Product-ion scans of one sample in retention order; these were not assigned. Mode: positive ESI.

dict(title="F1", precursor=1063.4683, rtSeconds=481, mz_values=[363.161, 452.043, 543.216, 543.328, 543.426, 544.218, 544.288, 546.893, 551.934], intensity_values=[70, 63, 999, 109, 114, 58, 77, 55, 43])

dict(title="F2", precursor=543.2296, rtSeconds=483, mz_values=[249.152, 283.158, 363.156, 366.315, 409.949, 423.179, 425.194, 483.187, 483.222], intensity_values=[386, 533, 999, 295, 397, 375, 409, 624, 284])

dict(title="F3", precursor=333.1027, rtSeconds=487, mz_values=[79.022, 158.998, 247.086, 251.152, 299.046, 301.069, 303.049, 318.073, 318.115, 320.141], intensity_values=[58, 57, 40, 45, 44, 71, 999, 798, 74, 44])

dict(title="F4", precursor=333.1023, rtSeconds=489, mz_values=[150.061, 173.138, 180.005, 241.058, 242.771, 257.122, 289.069, 303.050, 315.138, 318.076], intensity_values=[68, 68, 80, 67, 70, 67, 98, 999, 78, 974])

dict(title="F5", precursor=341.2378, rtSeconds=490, mz_values=[81.072, 95.087, 107.084, 109.064, 109.101, 125.095, 135.081, 153.090, 171.137, 323.219], intensity_values=[117, 105, 365, 145, 345, 106, 174, 999, 703, 130])

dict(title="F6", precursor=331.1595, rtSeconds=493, mz_values=[152.035, 203.037, 217.048, 229.087, 257.076, 259.089, 271.083, 275.089, 289.099, 313.142], intensity_values=[132, 999, 858, 146, 253, 249, 281, 455, 287, 204])

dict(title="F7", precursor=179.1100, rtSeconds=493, mz_values=[47.028, 100.901, 101.003, 105.069, 115.058, 133.067, 151.076, 152.972, 170.112, 179.107], intensity_values=[9, 10, 224, 11, 7, 11, 167, 8, 7, 999])

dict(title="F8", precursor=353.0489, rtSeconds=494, mz_values=[185.058, 213.055, 214.063, 229.051, 247.016, 249.032, 265.026, 275.010, 293.021, 321.016], intensity_values=[68, 115, 80, 85, 405, 495, 69, 114, 723, 999])

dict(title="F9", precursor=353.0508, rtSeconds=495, mz_values=[213.056, 214.062, 229.049, 247.016, 249.031, 265.026, 275.011, 277.028, 293.022, 321.016], intensity_values=[65, 55, 64, 333, 346, 61, 116, 49, 581, 999])

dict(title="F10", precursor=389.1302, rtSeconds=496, mz_values=[109.065, 133.027, 137.062, 165.055, 193.050, 211.061, 329.101, 357.097], intensity_values=[70, 36, 74, 143, 377, 999, 105, 559])

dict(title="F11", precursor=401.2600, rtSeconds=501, mz_values=[93.070, 107.083, 111.083, 125.061, 125.096, 143.070, 167.106, 181.123, 185.117, 199.131], intensity_values=[81, 134, 253, 114, 490, 141, 268, 999, 219, 463])

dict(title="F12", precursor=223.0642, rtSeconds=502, mz_values=[128.082, 143.084, 145.103, 149.025, 155.974, 179.126, 181.933, 187.115, 188.974, 223.060], intensity_values=[93, 85, 143, 71, 85, 120, 75, 108, 93, 999])

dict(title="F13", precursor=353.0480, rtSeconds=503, mz_values=[179.033, 213.055, 229.047, 247.014, 249.029, 258.050, 263.011, 275.010, 293.020, 321.014], intensity_values=[63, 90, 163, 638, 272, 88, 98, 286, 499, 999])

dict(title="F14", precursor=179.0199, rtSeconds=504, mz_values=[98.054, 101.002, 176.980], intensity_values=[31, 999, 33])

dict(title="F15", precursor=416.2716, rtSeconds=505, mz_values=[123.081, 125.060, 125.096, 127.075, 143.070, 165.091, 181.122, 183.101, 199.133, 201.112], intensity_values=[102, 84, 457, 999, 428, 135, 603, 453, 340, 627])

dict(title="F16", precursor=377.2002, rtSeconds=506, mz_values=[120.080, 155.084, 221.112, 221.144, 311.275, 319.163, 323.128, 377.196], intensity_values=[84, 112, 71, 112, 49, 81, 50, 999])

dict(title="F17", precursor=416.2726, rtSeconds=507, mz_values=[123.080, 125.060, 125.095, 127.075, 143.070, 165.091, 181.122, 183.102, 199.133, 201.112], intensity_values=[384, 128, 594, 958, 395, 668, 964, 999, 664, 914])

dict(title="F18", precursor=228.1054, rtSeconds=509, mz_values=[138.043, 147.049, 163.111, 165.020, 171.032, 183.032, 191.067, 201.041, 219.095, 228.103], intensity_values=[267, 292, 356, 245, 246, 575, 197, 999, 271, 759])

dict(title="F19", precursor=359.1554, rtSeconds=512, mz_values=[191.071, 195.066], intensity_values=[318, 999])

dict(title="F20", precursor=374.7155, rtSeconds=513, mz_values=[64.031, 109.099, 141.017, 159.030, 177.171, 208.214, 286.226, 318.311, 336.336, 360.324], intensity_values=[64, 65, 231, 999, 68, 70, 112, 94, 74, 95])

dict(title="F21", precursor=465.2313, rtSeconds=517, mz_values=[108.042, 127.075, 136.040, 219.075, 220.096, 229.143, 237.091], intensity_values=[35, 415, 999, 503, 41, 78, 55])

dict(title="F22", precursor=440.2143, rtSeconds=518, mz_values=[274.074, 275.080, 302.065, 303.072, 304.081, 340.117, 344.161, 352.117, 381.132, 408.184], intensity_values=[260, 372, 999, 109, 104, 86, 116, 129, 176, 89])

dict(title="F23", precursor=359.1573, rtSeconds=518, mz_values=[191.071, 195.066], intensity_values=[356, 999])

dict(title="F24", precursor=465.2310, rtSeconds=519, mz_values=[73.102, 109.072, 110.862, 113.073, 127.074, 127.098, 135.898, 136.039, 219.077, 237.081], intensity_values=[48, 46, 48, 50, 521, 80, 50, 999, 548, 115])

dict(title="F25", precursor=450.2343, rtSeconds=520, mz_values=[147.114, 193.096, 204.059, 216.065, 230.045, 247.173, 248.055, 284.089, 390.210, 450.230], intensity_values=[90, 86, 103, 253, 125, 131, 344, 219, 92, 999])

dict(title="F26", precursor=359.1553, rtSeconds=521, mz_values=[180.043, 191.070, 195.065, 341.137], intensity_values=[43, 291, 999, 38])

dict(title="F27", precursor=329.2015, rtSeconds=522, mz_values=[95.085, 135.116, 191.179, 201.163, 209.192, 237.186, 247.174, 255.194, 265.180, 293.177], intensity_values=[110, 74, 217, 124, 999, 381, 125, 880, 261, 71])

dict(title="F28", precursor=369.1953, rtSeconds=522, mz_values=[169.009, 217.154, 247.189, 279.200, 283.185, 293.173, 305.280, 311.086, 323.183, 351.176], intensity_values=[89, 106, 108, 537, 101, 103, 111, 82, 999, 812])

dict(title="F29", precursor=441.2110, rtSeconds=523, mz_values=[107.089, 109.102, 133.101, 199.016, 213.029, 239.048, 301.067, 319.111, 387.175, 405.178], intensity_values=[34, 34, 32, 999, 51, 300, 39, 207, 120, 69])

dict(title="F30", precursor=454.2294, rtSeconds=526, mz_values=[321.097, 336.121, 364.154, 366.126, 382.160, 394.162, 396.177, 404.184, 436.206, 454.223], intensity_values=[28, 23, 193, 26, 105, 51, 30, 44, 167, 999])

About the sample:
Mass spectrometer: Maxis II HD Bruker q-TOF
Preparation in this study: Natural product library plate 15 injected at 5 or 10 uL; Bruker Maxis II HD q-TOF, data-dependent MS/MS with varied filtering windows.
This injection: material: NIH natural products library plate 15; method: filtering window 0.5 Da
Dataset: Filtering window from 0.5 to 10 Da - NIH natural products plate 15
